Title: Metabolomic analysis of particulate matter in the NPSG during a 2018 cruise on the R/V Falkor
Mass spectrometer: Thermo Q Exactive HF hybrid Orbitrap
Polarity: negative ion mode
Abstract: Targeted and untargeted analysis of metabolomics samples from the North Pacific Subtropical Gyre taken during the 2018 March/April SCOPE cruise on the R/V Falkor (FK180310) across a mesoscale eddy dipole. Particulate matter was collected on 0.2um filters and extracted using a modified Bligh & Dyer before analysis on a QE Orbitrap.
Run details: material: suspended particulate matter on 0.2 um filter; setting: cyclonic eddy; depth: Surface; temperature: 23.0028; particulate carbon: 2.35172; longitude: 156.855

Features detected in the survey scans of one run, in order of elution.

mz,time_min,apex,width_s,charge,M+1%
227.304,13.23,5.3e5,17,-,-
60.957,13.23,3.6e5,36,-,-
87.008,13.23,3.1e5,4,-,-
61.036,13.25,2.6e5,13,-,-
195.629,13.25,2.1e5,12,-,-
316.871,13.27,2.5e5,7,-,-
219.175,13.30,3.1e5,6,-,-
194.228,13.31,2.0e5,10,-,-
171.067,13.37,5.2e5,9,-,-
157.051,13.37,4.3e5,15,-,-
191.013,13.37,3.2e5,9,-,-
236.884,13.37,3.0e5,15,-,-
68.013,13.39,5.4e5,6,-,-
148.051,13.39,5.4e5,9,-,-
82.029,13.39,4.7e5,4,-,-
105.045,13.39,4.6e5,13,-,-
136.051,13.39,4.5e5,14,-,-
134.035,13.39,4.2e5,18,-,-
159.067,13.39,3.5e5,8,-,-
93.033,13.39,3.3e5,27,-,-
84.008,13.39,2.5e5,15,-,-
115.075,13.40,3.5e5,55,-,-
150.066,13.40,3.4e5,5,-,-
336.834,13.40,2.6e5,21,-,-
91.021,13.40,2.3e5,14,-,-
100.954,13.47,2.4e5,9,-,-
103.998,13.48,2.5e5,18,-,-
186.078,13.48,2.4e5,16,-,-
96.870,13.48,2.4e5,11,-,-
68.013,13.50,5.6e5,5,-,-
65.013,13.50,4.1e5,20,-,-
283.264,13.50,3.4e5,91,-,-
97.047,13.51,1.5e5,7,-,-
61.027,13.53,3.0e5,43,-,-
129.055,13.54,2.9e5,35,-,-
164.934,13.54,2.2e5,8,-,-
99.044,13.54,2.0e5,35,-,-
238.879,13.56,3.0e5,33,-,-
336.847,13.56,3.0e5,14,-,-
256.877,13.57,2.1e5,17,-,-
74.024,13.59,1.8e5,9,-,-
157.123,13.60,2.4e5,29,-,-
129.091,13.62,1.6e5,11,-,-
60.974,13.65,2.1e5,17,-,-
61.009,13.65,1.9e5,38,-,-
127.039,13.65,1.6e5,18,-,-
135.944,13.65,1.4e5,15,-,-
161.081,13.66,2.0e5,23,-,-
97.009,13.66,1.6e5,12,-,-
89.023,13.68,1.6e5,44,-,-
60.967,13.69,5.5e5,14,-,-
76.969,13.69,3.3e5,135,-,-
105.959,13.69,1.8e5,18,-,-
88.987,13.73,4.4e5,24,-,-
103.003,13.73,1.1e5,8,-,-
60.870,13.74,5.6e5,12,-,-
61.036,13.74,2.5e5,20,-,-
96.714,13.74,2.3e5,8,-,-
101.060,13.76,1.7e5,40,-,-
80.011,13.76,1.3e5,7,-,-
95.024,13.77,2.5e5,7,-,-
346.872,13.77,1.9e5,55,-,-
66.009,13.79,5.4e5,9,-,-
125.035,13.79,2.1e5,6,-,-
187.062,13.79,2.0e5,7,-,-
173.082,13.79,1.5e5,24,-,-
138.066,13.79,1.5e5,15,-,-
201.077,13.79,1.3e5,4,-,-
202.073,13.79,1.0e5,5,-,-
118.040,13.80,5.0e5,6,-,-
130.040,13.80,4.8e5,6,-,-
148.051,13.80,4.6e5,6,-,-
120.056,13.80,4.6e5,7,-,-
171.067,13.80,3.5e5,6,-,-
147.067,13.80,2.4e5,6,-,-
90.009,13.80,2.4e5,10,-,-
125.899,13.80,2.2e5,29,-,-
121.040,13.80,2.2e5,7,-,-
177.077,13.80,1.9e5,9,-,-
96.056,13.80,1.4e5,27,-,-
176.997,13.80,1.3e5,6,-,-
122.035,13.82,4.5e5,6,-,-
175.062,13.82,2.8e5,7,-,-
203.093,13.82,1.6e5,19,-,-
164.046,13.82,1.2e5,4,-,-
97.040,13.83,1.8e5,32,-,-
116.024,13.83,1.8e5,20,-,-
143.070,13.85,1.7e5,35,-,-
119.060,13.85,8.6e4,8,-,-
249.977,13.86,4.3e5,118,-,-
196.885,13.88,1.7e5,18,-,-
147.029,13.88,1.6e5,21,-,-
128.967,13.88,1.1e5,26,-,-
129.018,13.89,1.9e5,19,-,-
205.072,13.91,2.3e5,55,-,-
85.028,13.91,1.5e5,51,-,-
96.911,13.91,1.4e5,30,-,-
60.979,13.91,1.3e5,13,-,-
189.040,13.91,1.1e5,9,-,-
152.045,13.91,1.1e5,8,-,-
149.008,13.92,8.0e4,15,-,-
289.130,13.94,1.4e5,26,-,-
245.103,13.94,8.4e4,9,-,-
176.932,13.96,5.6e5,4,-,-
135.944,13.96,3.0e5,6,-,-
99.019,13.96,1.9e5,30,-,-
94.004,13.96,1.9e5,3,-,-
156.942,13.96,1.7e5,5,-,-
96.008,13.96,1.6e5,10,-,-
194.905,13.96,1.5e5,15,-,-
133.040,13.96,1.5e5,15,-,-
149.994,13.96,1.1e5,19,-,-
166.061,13.96,9.6e4,8,-,-
173.045,13.97,2.4e5,58,-,-
135.970,13.97,2.2e5,17,-,-
228.089,13.97,1.2e5,7,-,-
135.055,13.97,1.1e5,7,-,-
82.029,13.99,4.8e5,8,-,-
65.013,13.99,4.5e5,17,-,-
136.051,13.99,4.4e5,10,-,-
81.045,13.99,3.4e5,18,-,-
137.035,13.99,1.5e5,22,-,-
94.913,13.99,1.3e5,12,-,-
68.013,14.00,5.1e5,6,-,-
60.870,14.00,4.8e5,16,-,-
108.019,14.00,2.9e5,25,-,-
110.035,14.00,2.3e5,18,-,-
111.055,14.00,2.3e5,11,-,-
63.999,14.00,1.2e5,8,-,-
138.030,14.00,8.9e4,9,-,-
187.097,14.00,8.2e4,18,-,-
122.035,14.02,4.0e5,12,-,-
61.027,14.02,2.7e5,11,-,-
184.062,14.02,1.1e5,12,-,-
231.087,14.02,9.8e4,11,-,-
133.059,14.03,8.7e4,16,-,-
111.019,14.05,1.7e5,16,-,-
110.043,14.05,9.2e4,16,-,-
296.870,14.08,1.2e5,11,-,-
150.030,14.08,1.0e5,17,-,-
60.973,14.09,1.4e5,14,-,-
60.967,14.11,4.8e5,8,-,-
138.937,14.14,1.9e5,10,-,-
227.306,14.16,1.6e5,26,-,-
219.087,14.16,1.2e5,20,-,-
243.124,14.16,9.5e4,5,-,-
189.078,14.17,2.7e5,11,-,-
256.877,14.17,8.3e4,8,-,-
194.930,14.19,1.9e5,53,-,-
61.009,14.19,1.7e5,28,-,-
249.970,14.19,1.6e5,38,-,-
60.869,14.20,4.9e5,5,-,-
61.017,14.20,3.8e5,14,-,-
95.979,14.20,1.6e5,150,-,-
61.010,14.22,1.6e5,12,-,-
133.051,14.23,4.1e5,13,-,-
107.024,14.23,3.8e5,12,-,-
162.066,14.23,3.1e5,8,-,-
186.078,14.23,3.0e5,21,-,-
202.073,14.23,2.7e5,9,-,-
199.170,14.23,2.4e5,101,-,-
146.071,14.23,2.2e5,13,-,-
160.051,14.23,2.0e5,38,-,-
198.078,14.23,1.9e5,7,-,-
172.062,14.23,1.8e5,11,-,-
146.035,14.23,1.6e5,29,-,-
185.082,14.23,1.5e5,95,-,-
190.073,14.23,1.5e5,21,-,-
135.055,14.23,1.4e5,7,-,-
119.024,14.23,1.4e5,30,-,-
152.046,14.23,1.4e5,14,-,-
114.019,14.23,1.2e5,24,-,-
100.039,14.23,1.2e5,13,-,-
184.062,14.23,1.2e5,5,-,-
210.908,14.23,8.1e4,7,-,-
61.004,14.26,1.4e5,10,-,-
166.054,14.28,1.2e5,48,-,-
238.879,14.30,9.7e4,7,-,-
190.974,14.31,1.3e5,6,-,-
92.959,14.31,1.3e5,35,-,-
213.073,14.33,1.1e5,9,-,-
273.135,14.33,9.8e4,8,-,-
194.905,14.33,8.6e4,14,-,-
114.935,14.36,2.8e5,84,-,-
123.901,14.37,3.1e5,128,-,-
171.138,14.37,8.6e4,20,-,-
163.062,14.39,5.7e5,4,-,-
82.029,14.39,5.6e5,5,-,-
157.051,14.39,4.9e5,16,-,-
107.024,14.39,4.0e5,4,-,-
110.035,14.39,4.0e5,4,-,-
108.019,14.39,3.4e5,6,-,-
125.035,14.39,3.2e5,8,-,-
147.067,14.39,3.1e5,12,-,-
202.073,14.39,2.4e5,15,-,-
116.024,14.39,2.2e5,8,-,-
60.974,14.39,1.7e5,56,-,-
164.046,14.39,1.6e5,19,-,-
96.911,14.39,1.4e5,17,-,-
191.057,14.39,9.5e4,11,-,-
